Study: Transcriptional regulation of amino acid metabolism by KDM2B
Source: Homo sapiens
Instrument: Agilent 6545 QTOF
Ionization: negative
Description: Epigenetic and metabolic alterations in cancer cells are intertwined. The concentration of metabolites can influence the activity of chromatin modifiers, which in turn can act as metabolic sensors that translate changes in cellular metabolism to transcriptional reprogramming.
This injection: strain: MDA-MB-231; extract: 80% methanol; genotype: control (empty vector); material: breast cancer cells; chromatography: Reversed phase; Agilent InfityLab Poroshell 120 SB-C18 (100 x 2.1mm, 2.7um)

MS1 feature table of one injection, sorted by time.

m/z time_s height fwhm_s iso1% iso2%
395.0768 874 1.5e6 4 23 -
179.0092 882 4.8e5 4 8 -
327.1641 886 4.1e5 6 19 -
266.1038 887 4.3e5 4 16 -
257.1759 892 7.6e5 4 12 -
481.1305 892 4.7e5 4 36 7
365.0665 896 4.9e5 4 24 -
347.0932 897 9.6e5 4 24 -
387.2877 899 6.3e5 4 23 -
277.1810 907 1.0e6 4 15 -
233.1545 910 4.2e5 4 14 -
425.1043 911 2.0e7 4 27 4
277.0498 912 6.5e5 155 9 -
277.1920 917 1.0e7 4 17 1
323.1983 917 2.2e6 4 19 2
234.1862 917 1.1e6 4 17 -
313.1696 917 1.0e6 4 17 33
275.1655 918 9.8e5 4 18 -
221.1546 928 1.8e6 4 15 1
271.1916 930 6.6e5 4 14 -
423.1243 932 8.2e5 4 26 -
469.0940 935 4.4e5 6 30 -
363.0883 938 6.0e5 4 23 -
305.1869 941 1.8e6 4 19 2
501.1355 941 7.3e5 5 32 7
351.1927 941 4.3e5 4 18 -
250.1451 958 5.4e5 3 - -
269.2126 960 8.5e5 5 16 -
285.2070 963 5.3e5 4 19 -
271.2278 968 9.5e5 7 17 -
265.1480 970 9.1e6 6 13 4
276.1606 972 4.2e5 4 19 -
243.1963 984 5.0e5 4 16 -
297.1530 989 1.6e6 15 17 -
269.2125 990 5.4e5 3 16 -
271.2283 995 4.0e5 4 16 -
309.1738 1004 9.5e5 6 15 -
269.2125 1004 6.4e5 4 16 -
377.2001 1005 6.3e5 4 21 4
257.2121 1014 5.9e5 4 16 -
279.1634 1014 4.8e5 6 17 6
297.2440 1018 6.3e5 7 20 -
269.2126 1021 1.1e6 4 17 -
299.2594 1021 5.8e5 10 20 2
353.2004 1022 4.8e5 6 19 4
311.1686 1030 3.4e6 18 19 4
271.2276 1042 2.5e6 3 18 1
293.1792 1058 2.1e6 8 15 5
271.2276 1059 1.2e6 4 18 -
297.2437 1059 3.9e5 4 19 -
285.2435 1067 4.0e5 4 20 -
473.2825 1067 3.9e5 15 30 -
325.1847 1074 2.7e6 22 - -
297.2437 1074 7.1e5 4 19 -
581.5277 1076 5.5e5 23 38 -
326.1882 1076 5.1e5 22 - -
549.4007 1078 5.6e5 61 - -
457.3716 1086 8.7e5 48 - -
535.3866 1088 1.7e6 70 36 -
609.5569 1091 4.9e5 29 44 -
299.2595 1093 1.9e6 4 19 2
283.2639 1098 6.6e5 8 20 -
176.0217 1111 5.0e5 254 - -
177.0182 1112 5.8e5 273 - -
246.0623 1117 5.5e5 42 - -
233.0430 1118 1.8e6 42 - -
276.0540 1118 1.8e6 46 - -
275.0575 1118 1.1e6 43 - -
191.0340 1118 6.9e5 41 - -
247.0280 1118 5.6e5 35 - -
119.0315 1118 5.2e5 51 - -
290.0698 1118 4.4e5 41 - -
234.0451 1119 8.5e5 39 - -
235.0407 1119 8.3e5 39 - -
190.0375 1119 4.9e5 47 - -
104.0194 1120 1.1e6 47 - -
231.0499 1121 1.2e6 41 - -
320.0607 1121 6.3e5 42 - -
319.0639 1121 4.8e5 41 - -
189.0351 1121 4.0e5 36 - -
321.0569 1121 4.0e5 39 - -
219.0274 1122 4.5e6 46 - -
174.9551 1122 1.9e6 62 - -
277.0497 1122 1.2e6 47 - -
151.0214 1122 9.5e5 48 - -
174.0232 1122 6.5e5 43 - -
105.0157 1122 2.3e6 45 - -
232.0467 1123 2.3e6 44 - -
131.0123 1123 5.8e5 43 - -
188.0388 1123 4.0e5 40 - -
249.0204 1125 1.6e6 35 - -
205.0132 1126 7.6e6 40 - -
248.0244 1126 1.6e6 35 - -
203.0203 1126 1.4e6 37 - -
221.0253 1126 1.1e6 48 - -
220.0289 1126 1.0e6 48 - -
150.0251 1126 4.7e5 48 - -
204.0169 1127 5.4e6 40 - -
218.0310 1127 5.2e6 45 - -
262.0380 1127 4.1e6 50 - -
